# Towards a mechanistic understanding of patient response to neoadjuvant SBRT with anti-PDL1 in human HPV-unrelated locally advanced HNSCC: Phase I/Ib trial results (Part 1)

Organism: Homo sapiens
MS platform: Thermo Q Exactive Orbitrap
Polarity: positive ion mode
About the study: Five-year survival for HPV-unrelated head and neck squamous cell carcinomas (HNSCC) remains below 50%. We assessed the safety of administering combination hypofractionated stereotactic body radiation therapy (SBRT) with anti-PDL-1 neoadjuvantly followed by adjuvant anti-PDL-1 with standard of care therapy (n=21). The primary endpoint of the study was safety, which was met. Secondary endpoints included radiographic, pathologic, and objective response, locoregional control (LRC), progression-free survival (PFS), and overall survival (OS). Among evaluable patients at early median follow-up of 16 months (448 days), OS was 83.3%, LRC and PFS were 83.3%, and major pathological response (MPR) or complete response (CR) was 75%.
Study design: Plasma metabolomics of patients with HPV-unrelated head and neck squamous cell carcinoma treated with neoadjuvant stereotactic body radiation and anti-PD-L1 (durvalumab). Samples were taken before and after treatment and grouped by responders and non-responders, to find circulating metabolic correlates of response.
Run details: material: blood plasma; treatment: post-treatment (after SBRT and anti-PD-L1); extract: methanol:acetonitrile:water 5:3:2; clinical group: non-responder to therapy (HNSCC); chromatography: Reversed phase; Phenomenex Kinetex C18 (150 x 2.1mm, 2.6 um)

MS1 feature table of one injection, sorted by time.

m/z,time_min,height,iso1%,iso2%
253.216,1.97,2.8e4,-,-
538.149,1.97,2.5e4,-,-
229.143,1.97,5.9e4,-,-
142.050,1.98,2.9e4,-,-
214.180,1.99,2.3e5,-,-
763.593,1.99,2.1e5,18,-
510.355,1.99,1.9e5,35,-
240.232,1.99,1.5e5,-,-
519.325,1.99,1.5e5,-,-
125.000,1.99,1.3e5,-,-
277.128,1.99,1.2e5,-,-
82.638,1.99,1.2e5,-,-
151.112,1.99,1.1e5,-,-
178.086,1.99,9.6e4,-,-
322.186,1.99,8.6e4,-,-
133.101,1.99,8.2e4,-,-
227.164,1.99,7.6e4,-,-
744.553,1.99,7.4e4,-,-
197.153,1.99,6.7e4,-,-
482.324,1.99,6.6e4,-,-
368.279,1.99,6.3e4,-,-
331.247,1.99,5.9e4,-,-
343.267,1.99,5.8e4,-,-
181.086,1.99,5.7e4,-,-
155.143,1.99,5.1e4,-,-
203.091,1.99,4.9e4,-,-
209.153,1.99,4.8e4,-,-
144.138,1.99,4.6e4,-,-
232.190,1.99,4.3e4,-,-
137.096,1.99,3.6e4,-,-
107.086,1.99,3.5e4,-,-
316.117,1.99,3.4e4,-,-
386.289,1.99,3.2e4,-,-
223.169,1.99,3.2e4,-,-
102.075,1.99,3.2e4,-,-
321.019,1.99,3.1e4,-,-
313.237,1.99,3.0e4,-,-
322.259,1.99,3.0e4,-,-
157.050,1.99,2.7e4,-,-
111.044,1.99,2.5e4,-,-
650.438,1.99,2.4e4,-,-
167.055,1.99,2.4e4,-,-
550.386,1.99,2.3e4,-,-
237.872,1.99,2.1e4,-,-
162.076,1.99,2.1e4,-,-
754.536,1.99,2.1e4,-,-
247.097,1.99,2.0e4,-,-
809.586,2.00,2.4e5,41,19
502.292,2.00,1.8e5,-,-
230.248,2.00,1.5e5,14,-
254.248,2.00,1.1e5,-,-
295.226,2.00,8.6e4,-,-
223.096,2.00,6.5e4,-,-
733.555,2.00,4.7e4,-,-
221.153,2.00,4.0e4,-,-
239.164,2.00,3.7e4,-,-
290.269,2.00,3.6e4,-,-
117.070,2.00,3.3e4,-,-
817.576,2.00,3.1e4,-,-
356.279,2.00,3.1e4,-,-
506.363,2.00,2.6e4,-,-
122.060,2.00,2.3e4,-,-
344.279,2.00,1.5e5,32,-
105.043,2.00,1.3e5,-,-
83.082,2.00,1.1e5,-,-
163.112,2.00,6.5e4,-,-
192.102,2.00,3.4e4,-,-
98.061,2.00,2.9e4,-,-
352.792,2.00,2.8e4,-,-
204.087,2.00,2.0e4,-,-
141.066,2.00,1.8e4,-,-
454.292,2.01,1.4e5,24,-
83.487,2.01,1.3e5,-,-
82.639,2.01,1.2e5,-,-
85.068,2.01,9.4e4,-,-
408.084,2.01,7.0e4,-,-
229.086,2.01,5.4e4,-,-
197.165,2.01,5.0e4,-,-
813.618,2.01,4.6e4,68,-
163.075,2.01,4.3e4,-,-
193.159,2.01,3.4e4,-,-
752.557,2.01,2.7e4,-,-
215.183,2.01,2.6e4,-,-
163.133,2.01,2.5e4,-,-
239.128,2.01,2.5e4,-,-
90.977,2.01,1.9e4,-,-
250.178,2.03,2.3e4,-,-
358.295,2.03,2.0e4,-,-
397.324,2.03,1.5e4,-,-
283.190,2.03,1.2e4,-,-
255.251,2.03,1.2e4,-,-
273.253,2.03,3.0e4,-,-
229.180,2.03,2.7e4,-,-
191.164,2.04,3.1e4,-,-
83.487,2.04,2.2e4,-,-
387.180,2.04,1.1e4,-,-
520.140,2.04,1.0e4,-,-
233.111,2.05,3.0e4,-,-
136.022,2.05,2.1e4,-,-
771.570,2.05,1.5e4,-,-
798.597,2.05,1.4e4,-,-
190.050,2.05,1.3e4,-,-
795.571,2.05,1.2e4,-,-
233.078,2.05,1.1e4,-,-
370.295,2.05,7.1e4,24,-
467.348,2.05,3.8e4,37,-
109.065,2.05,3.3e4,-,-
224.067,2.05,3.1e4,-,-
373.273,2.05,2.3e4,-,-
207.032,2.05,1.8e4,-,-
463.232,2.05,1.8e4,-,-
818.590,2.05,1.7e4,-,-
175.148,2.05,1.6e4,-,-
792.589,2.05,1.6e4,-,-
726.559,2.05,1.6e4,-,-
426.321,2.05,1.6e4,-,-
830.565,2.05,1.5e4,-,-
246.152,2.05,1.5e4,-,-
394.295,2.05,1.4e4,-,-
716.522,2.05,1.3e4,-,-
311.221,2.05,1.3e4,-,-
225.148,2.05,1.2e4,-,-
495.327,2.05,1.1e4,-,-
214.089,2.05,1.1e4,-,-
194.154,2.05,1.0e4,-,-
450.321,2.06,2.6e5,29,-
526.292,2.06,2.0e5,30,-
279.093,2.06,1.9e5,20,-
432.310,2.06,1.8e5,28,-
269.258,2.06,1.2e5,20,-
231.101,2.06,1.2e5,-,-
185.096,2.06,8.9e4,-,-
414.300,2.06,7.4e4,31,-
177.164,2.06,3.4e4,-,-
195.174,2.06,2.8e4,-,-
472.303,2.06,1.9e4,-,-
277.201,2.06,1.8e4,-,-
368.425,2.06,1.4e4,-,-
800.670,2.06,1.3e4,-,-
792.553,2.06,1.2e4,-,-
207.174,2.06,1.2e4,-,-
239.200,2.06,1.0e4,-,-
174.128,2.06,8.8e3,-,-
732.608,2.06,8.7e3,-,-
302.305,2.06,2.5e4,-,-
322.258,2.06,1.1e4,-,-
251.127,2.07,9.0e4,-,-
268.263,2.07,6.2e4,19,38
168.089,2.07,4.8e4,-,-
209.117,2.07,3.0e4,-,-
192.138,2.07,2.9e4,-,-
255.206,2.07,1.8e4,-,-
234.113,2.07,1.6e4,-,-
139.988,2.07,9.5e3,-,-
329.005,2.08,3.0e4,-,-
742.536,2.09,6.8e3,-,-
327.008,2.09,3.8e4,-,-
393.285,2.09,3.3e4,-,-
305.222,2.09,2.6e4,-,-
311.185,2.09,2.5e4,-,-
421.317,2.09,2.3e4,-,-
376.259,2.09,1.9e4,-,-
331.002,2.09,1.4e4,-,-
85.061,2.09,7.8e3,-,-
114.063,2.09,5.8e3,-,-
226.180,2.09,4.8e3,-,-
364.357,2.10,7.1e3,-,-
557.173,2.10,4.8e3,-,-
387.193,2.11,2.2e4,-,-
270.315,2.11,1.0e4,-,-
223.096,2.11,9.4e3,-,-
249.206,2.11,8.2e3,-,-
124.076,2.11,6.7e3,-,-
460.269,2.11,1.6e5,29,7
432.238,2.11,1.2e5,24,-
225.196,2.11,4.5e4,-,-
295.190,2.11,2.6e4,19,-
282.279,2.11,2.6e4,20,-
177.055,2.11,2.4e4,-,-
176.107,2.11,2.3e4,-,-
300.289,2.11,2.3e4,-,-
90.977,2.11,2.1e4,-,-
195.138,2.11,8.2e3,-,-
122.925,2.11,8.1e3,-,-
100.113,2.11,6.1e3,-,-
89.060,2.11,5.0e3,-,-
258.206,2.11,4.0e3,-,-
286.143,2.12,2.2e4,-,-
422.326,2.12,1.6e4,-,-
72.045,2.13,4.0e4,-,-
372.310,2.13,3.4e4,27,-
798.536,2.13,1.1e4,-,-
345.206,2.13,1.1e4,-,-
304.299,2.14,7.0e4,24,-
119.086,2.14,4.6e4,-,-
521.238,2.14,3.1e4,34,-
172.169,2.14,2.6e4,-,-
453.167,2.14,2.5e4,22,-
281.138,2.14,2.2e4,-,-
233.078,2.14,1.3e4,-,-
